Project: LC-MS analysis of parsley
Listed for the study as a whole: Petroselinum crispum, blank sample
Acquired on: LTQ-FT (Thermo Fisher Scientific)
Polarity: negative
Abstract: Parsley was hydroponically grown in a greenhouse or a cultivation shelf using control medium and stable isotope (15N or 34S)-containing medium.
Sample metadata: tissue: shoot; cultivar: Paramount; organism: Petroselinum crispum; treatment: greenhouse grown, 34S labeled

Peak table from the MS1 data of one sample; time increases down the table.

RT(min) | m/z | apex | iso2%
41.64 | 415.125 | 2.0e4 | -
41.68 | 833.345 | 8.4e4 | -
41.68 | 629.209 | 5.6e4 | -
41.68 | 373.187 | 3.6e4 | -
41.68 | 807.330 | 3.4e4 | 16
41.68 | 877.336 | 3.3e4 | -
41.68 | 417.177 | 2.9e4 | -
41.68 | 847.325 | 2.5e4 | -
41.68 | 761.267 | 2.1e4 | -
41.68 | 925.394 | 2.0e4 | -
41.68 | 581.188 | 2.0e4 | -
41.72 | 741.261 | 7.5e4 | -
41.72 | 325.093 | 6.6e4 | -
41.72 | 335.172 | 3.3e4 | -
41.72 | 587.235 | 2.7e4 | -
41.72 | 811.230 | 2.3e4 | -
41.72 | 751.340 | 2.1e4 | -
41.72 | 763.340 | 2.0e4 | -
41.76 | 923.377 | 5.0e4 | -
41.76 | 927.315 | 3.7e4 | -
41.76 | 607.262 | 3.7e4 | -
41.76 | 539.235 | 2.9e4 | -
41.76 | 475.173 | 1.9e4 | -
41.76 | 789.319 | 1.9e4 | -
41.76 | 581.583 | 1.9e4 | -
41.76 | 526.193 | 1.8e4 | -
41.76 | 800.298 | 1.8e4 | -
41.76 | 650.002 | 1.7e4 | -
41.79 | 787.303 | 5.5e4 | -
41.79 | 879.387 | 5.4e4 | -
41.79 | 723.308 | 2.4e4 | -
41.79 | 797.382 | 2.3e4 | -
41.79 | 893.366 | 2.0e4 | -
41.83 | 413.185 | 8.5e4 | -
41.83 | 969.418 | 6.8e4 | -
41.83 | 973.356 | 6.5e4 | 18
41.83 | 511.146 | 5.5e4 | -
41.83 | 875.395 | 2.9e4 | -
41.83 | 263.093 | 2.9e4 | -
41.83 | 855.352 | 2.2e4 | -
41.83 | 524.200 | 1.8e4 | -
41.87 | 769.350 | 7.3e4 | -
41.87 | 853.372 | 3.2e4 | -
41.87 | 979.367 | 2.6e4 | -
41.90 | 307.140 | 6.7e4 | -
41.90 | 799.304 | 6.4e4 | -
41.90 | 525.220 | 3.1e4 | -
41.90 | 526.222 | 2.0e4 | -
41.90 | 857.310 | 2.0e4 | -
41.90 | 581.618 | 1.9e4 | -
41.90 | 951.335 | 1.9e4 | -
41.90 | 923.414 | 1.7e4 | -
41.94 | 653.303 | 4.3e4 | -
41.94 | 463.125 | 3.7e4 | -
41.94 | 639.251 | 2.8e4 | -
41.94 | 1035.450 | 2.6e4 | -
41.94 | 777.283 | 2.4e4 | -
41.94 | 879.372 | 2.0e4 | -
41.98 | 337.093 | 8.9e4 | -
41.98 | 504.152 | 4.9e4 | -
41.98 | 423.130 | 2.9e4 | -
41.98 | 579.194 | 2.8e4 | -
41.98 | 545.225 | 2.8e4 | -
41.98 | 723.366 | 2.7e4 | -
41.98 | 594.213 | 1.8e4 | -
41.98 | 581.632 | 1.8e4 | -
42.01 | 473.167 | 8.1e4 | -
42.01 | 377.182 | 4.2e4 | -
42.01 | 515.178 | 1.9e4 | -
42.01 | 509.131 | 1.9e4 | -
42.01 | 467.214 | 1.8e4 | -
42.01 | 811.288 | 1.8e4 | -
42.05 | 737.324 | 8.9e4 | -
42.05 | 569.225 | 7.2e4 | -
42.05 | 499.240 | 2.7e4 | -
42.05 | 819.330 | 2.6e4 | -
42.05 | 361.166 | 2.2e4 | -
42.05 | 381.133 | 2.1e4 | -
42.05 | 691.318 | 2.0e4 | -
42.05 | 297.135 | 1.8e4 | -
42.09 | 465.235 | 7.2e4 | -
42.09 | 1025.314 | 3.2e4 | 27
42.09 | 761.324 | 3.0e4 | -
42.09 | 895.324 | 2.2e4 | -
42.09 | 526.202 | 2.0e4 | -
42.09 | 787.268 | 1.8e4 | -
42.09 | 727.295 | 1.8e4 | -
42.09 | 473.109 | 1.7e4 | -
42.12 | 393.177 | 7.5e4 | -
42.12 | 837.341 | 4.1e4 | -
42.12 | 765.282 | 3.1e4 | -
42.12 | 743.204 | 2.8e4 | -
42.12 | 645.204 | 2.7e4 | -
42.12 | 775.304 | 2.0e4 | -
42.12 | 593.282 | 1.9e4 | -
42.16 | 681.168 | 6.2e4 | -
42.16 | 445.172 | 3.2e4 | -
42.16 | 369.120 | 3.1e4 | -
42.16 | 413.109 | 3.1e4 | -
42.16 | 631.188 | 2.7e4 | -
